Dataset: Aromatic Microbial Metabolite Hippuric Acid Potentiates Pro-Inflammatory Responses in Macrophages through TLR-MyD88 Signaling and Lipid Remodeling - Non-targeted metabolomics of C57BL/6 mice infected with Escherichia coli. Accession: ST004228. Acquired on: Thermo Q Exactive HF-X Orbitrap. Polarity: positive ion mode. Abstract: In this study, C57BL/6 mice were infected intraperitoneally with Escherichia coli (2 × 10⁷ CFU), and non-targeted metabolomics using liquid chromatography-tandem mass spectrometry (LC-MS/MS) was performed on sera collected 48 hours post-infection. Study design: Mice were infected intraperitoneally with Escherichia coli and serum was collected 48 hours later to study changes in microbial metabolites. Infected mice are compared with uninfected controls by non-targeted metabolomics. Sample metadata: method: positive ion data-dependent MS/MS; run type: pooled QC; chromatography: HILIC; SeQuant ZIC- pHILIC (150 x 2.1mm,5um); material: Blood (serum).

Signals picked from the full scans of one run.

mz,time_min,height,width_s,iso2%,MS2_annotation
104.0709,6.25,1.9e7,11,-,
61.0399,6.25,1.5e7,7,-,
135.1019,6.27,7.9e6,33,-,
86.0967,6.31,2.7e7,7,-,
118.0866,6.32,2.7e8,13,-,
132.1023,6.32,1.7e8,7,-,
61.0399,6.35,1.2e7,7,-,
132.1023,6.43,1.9e8,8,-,
212.0956,6.43,1.0e8,16,-,
139.1195,6.43,3.1e7,20,-,
104.0709,6.43,2.2e7,11,-,
171.1133,6.43,1.4e7,21,-,
86.0967,6.45,4.0e7,6,-,
248.1498,6.45,1.6e7,7,-,CAR 4:0;O; C11H21NO5 [M+H]+
86.0967,6.47,4.2e7,2,-,
138.0554,6.47,2.9e7,6,-,C7H8NO2+
104.0710,6.47,2.2e7,6,-,
61.0400,6.47,1.2e7,13,-,
132.1024,6.49,1.7e8,6,-,
150.0588,6.50,1.6e7,4,-,
212.0957,6.51,1.0e8,5,-,
86.0967,6.51,3.5e7,7,-,
194.0851,6.51,1.4e7,24,-,C7H16NO3S+
248.1499,6.53,1.9e7,10,1,CAR 4:0;O; C11H21NO5 [M+H]+
118.0866,6.54,1.1e8,8,-,
150.0588,6.55,3.8e7,3,-,Methionine; C5H11NO2S [M+H]+
138.0554,6.58,4.1e7,4,-,
138.0554,6.61,4.4e7,15,-,C7H8NO2+
156.0725,6.64,1.9e7,6,-,
133.0321,6.64,1.5e7,8,-,C5H9O2S+
150.0587,6.66,1.0e8,3,-,
118.0865,6.71,3.5e7,3,-,
104.0709,6.71,3.4e7,4,-,
150.0587,6.73,1.2e8,6,5,
194.0850,6.73,1.4e7,16,-,C7H16NO3S+
104.0709,6.75,5.9e7,4,-,
156.0725,6.75,3.1e7,7,-,
133.0321,6.75,1.9e7,15,4,C5H9O2S+
104.0708,6.79,1.0e8,4,-,
61.0400,6.79,1.1e7,11,-,
150.0587,6.80,1.0e8,9,-,
104.0709,6.83,1.1e8,3,-,
112.0508,6.84,1.3e7,5,-,
104.0708,6.86,1.4e8,5,-,
112.0509,6.91,1.8e7,12,-,
244.0933,6.92,1.3e7,13,-,
206.1010,6.97,9.2e6,4,-,
104.0709,6.98,1.5e8,12,-,
194.0851,6.99,1.1e7,3,-,
194.0851,7.05,1.2e7,8,-,
188.0711,7.06,1.1e8,10,1,
205.0977,7.08,1.4e8,14,1,C11H13N2O2+
159.0921,7.08,2.8e7,9,1,C10H11N2+
227.0796,7.08,9.7e6,16,-,
118.0865,7.10,4.5e7,8,-,
135.1019,7.10,7.8e6,29,-,
130.0866,7.12,9.1e6,4,-,C6H12NO2+
118.0866,7.16,9.3e7,4,-,
104.0709,7.17,3.5e7,7,-,
212.0956,7.20,1.7e8,105,-,
496.3408,7.20,9.2e6,3,-,LPC 16:0; C24H50NO7P [M+H]+
72.0810,7.21,1.5e7,4,-,
115.0506,7.21,1.2e7,5,-,
116.0710,7.21,8.3e6,3,-,C5H9NO2 [M+H]+
118.0866,7.23,2.0e8,5,-,
133.0611,7.23,4.1e7,4,-,
114.0917,7.23,1.1e7,16,-,
116.0710,7.24,2.3e7,2,-,
130.0867,7.25,2.1e7,11,-,
213.0989,7.25,1.2e7,87,-,
118.0865,7.28,2.6e8,8,-,
116.0709,7.28,1.2e8,3,-,
122.0847,7.28,2.0e7,3,-,
124.1004,7.30,2.0e7,5,-,
133.0611,7.31,1.5e8,6,1,
115.0506,7.31,5.7e7,7,-,
90.0552,7.31,1.3e7,7,-,
72.0810,7.34,2.6e7,10,-,
117.0741,7.36,2.4e7,3,4,
116.0708,7.39,6.4e8,7,-,
167.1547,7.39,1.2e7,15,-,C10H19N2+
70.0653,7.41,1.3e7,8,-,
116.0708,7.42,6.2e8,8,-,
122.0846,7.43,1.2e8,7,-,
116.0709,7.50,6.2e8,7,1,
122.0847,7.50,1.2e8,8,-,
290.1602,7.50,1.0e7,9,1,CAR 6:1;O2; C13H23NO6 [M+H]+
162.1128,7.53,2.8e7,3,-,C7H16NO3+
117.0742,7.54,3.8e7,7,-,
171.1693,7.54,1.5e7,3,-,
194.0850,7.56,1.0e7,5,-,C7H16NO3S+
118.0865,7.57,2.1e7,7,-,
167.1547,7.57,1.3e7,12,-,C10H19N2+
146.0815,7.57,9.3e6,5,-,
170.0928,7.59,1.9e7,3,-,
146.0816,7.63,8.6e6,6,-,
171.1694,7.64,2.5e8,4,-,
170.0929,7.64,3.1e7,3,-,
114.0917,7.65,1.0e7,5,-,
194.0851,7.65,1.0e7,5,-,C7H16NO3S+
143.0819,7.67,8.4e6,9,-,
169.0361,7.69,1.4e7,5,-,
118.0866,7.71,1.6e7,3,-,
189.1238,7.71,1.2e7,9,-,
167.1547,7.72,1.6e7,9,-,C10H19N2+
114.0917,7.72,9.8e6,13,-,
162.1128,7.76,1.1e9,7,1,C7H16NO3+
171.1693,7.76,6.7e8,7,1,
104.0709,7.77,2.5e7,24,-,
136.0760,7.80,1.0e7,3,-,C8H10NO+
162.1128,7.82,9.5e8,5,-,C7H16NO3+
165.0550,7.82,1.4e7,4,-,
160.1336,7.85,1.9e8,11,-,C8H18NO2+
182.0816,7.85,1.2e8,5,-,
104.0708,7.85,3.1e7,5,-,
172.1727,7.85,2.2e7,7,-,
146.1179,7.88,5.4e7,10,-,C7H16NO2+
161.0925,7.88,7.8e6,7,-,C6H13N2O3+
182.0816,7.89,1.4e8,8,1,
104.0709,7.89,3.1e7,5,-,
192.1088,7.89,2.6e7,11,-,
136.0760,7.89,2.5e7,10,-,C8H10NO+
165.0550,7.89,2.2e7,4,-,
123.0443,7.91,1.2e7,8,-,
166.0536,7.91,1.2e7,4,-,
104.0708,7.92,3.4e7,5,-,
194.0850,7.94,9.3e6,19,-,C7H16NO3S+
118.0865,7.95,1.1e7,15,-,
114.0917,7.95,1.1e7,14,-,
166.0537,7.96,1.6e7,6,4,Methionine sulfoxide; C5H11NO3S [M+H]+
118.0866,8.00,2.9e7,3,-,
171.1133,8.00,1.2e7,22,-,
204.1236,8.00,8.8e6,3,-,
175.1082,8.01,1.1e7,3,-,
104.0709,8.04,5.7e7,6,-,
259.0930,8.06,1.2e7,9,-,C10H15N2O6+
104.0709,8.10,5.9e7,7,-,
175.1082,8.11,4.4e7,10,1,
122.0815,8.11,1.5e7,7,1,
167.1547,8.14,2.1e7,28,-,C10H19N2+
122.0815,8.14,1.4e7,6,1,
171.1132,8.16,9.9e6,20,-,
198.0977,8.21,1.2e7,10,-,
104.0709,8.32,3.7e7,4,-,
234.0776,8.33,1.2e7,6,4,
114.0917,8.33,9.1e6,3,-,C6H12NO+
114.0917,8.39,8.9e6,3,-,C6H12NO+
104.0708,8.40,4.6e7,14,-,
171.1132,8.40,9.5e6,4,-,
290.1351,8.41,1.5e7,8,1,
383.1165,8.41,8.2e6,11,3,
194.0851,8.41,8.0e6,9,-,
203.0531,8.43,7.7e7,13,1,
120.0658,8.43,1.7e7,3,-,
126.0222,8.46,2.6e7,3,-,
194.0850,8.47,8.6e6,19,-,C7H16NO3S+
212.0955,8.48,1.5e8,27,-,
198.0977,8.48,4.2e7,14,1,
102.0552,8.48,1.5e7,3,-,
180.0870,8.48,8.8e6,8,-,
120.0658,8.51,2.1e8,4,-,
126.0222,8.51,1.6e8,4,-,
241.1299,8.51,2.0e7,7,1,Anserine; C10H16N4O3 [M+H]+
102.0552,8.53,2.3e7,3,-,
251.0370,8.53,1.0e7,4,-,C4H15N2O6S2+
143.0488,8.53,9.1e6,4,-,
259.1138,8.54,9.4e6,3,-,
102.0552,8.56,2.7e7,5,-,
167.1546,8.56,2.0e7,26,-,C10H19N2+
125.0763,8.58,2.6e7,10,-,
251.0370,8.58,2.1e7,3,9,
74.0602,8.58,8.7e6,8,-,
126.0222,8.59,3.3e8,3,5,
120.0658,8.59,2.6e8,3,1,C4H10NO3+
104.0708,8.59,3.3e7,3,-,
120.0659,8.62,2.3e8,3,-,C4H10NO3+
104.0709,8.62,3.2e7,10,-,
143.0488,8.62,1.6e7,10,-,
132.0771,8.62,1.2e7,2,-,Creatine; C4H9N3O2 [M+H]+
126.0223,8.63,3.3e8,7,5,
132.0659,8.63,2.1e7,3,-,
258.1105,8.66,7.7e8,9,1,
132.0770,8.66,9.2e7,2,-,
104.1072,8.66,1.4e7,6,-,
64.5266,8.66,7.8e6,9,-,
180.0870,8.69,8.0e6,13,-,
132.0665,8.70,9.1e7,6,-,C5H10NO3+
90.0552,8.70,4.2e7,3,-,
104.0708,8.72,2.4e7,5,-,
133.0740,8.72,1.2e7,3,-,
230.0962,8.74,7.5e7,10,4,Ergothioneine; C9H15N3O2S [M+H]+
186.1063,8.74,9.7e6,8,-,C8H16N3S+
132.0768,8.75,2.0e9,4,-,
90.0552,8.78,1.5e8,4,-,
132.0670,8.78,8.7e7,5,-,C5H10NO3+
270.1187,8.79,9.2e6,8,-,
132.0673,8.80,4.0e7,4,-,C5H10NO3+
132.0889,8.80,1.2e7,5,-,
90.0552,8.83,1.7e8,9,1,
132.0770,8.84,4.3e9,12,-,C4H10N3O2+
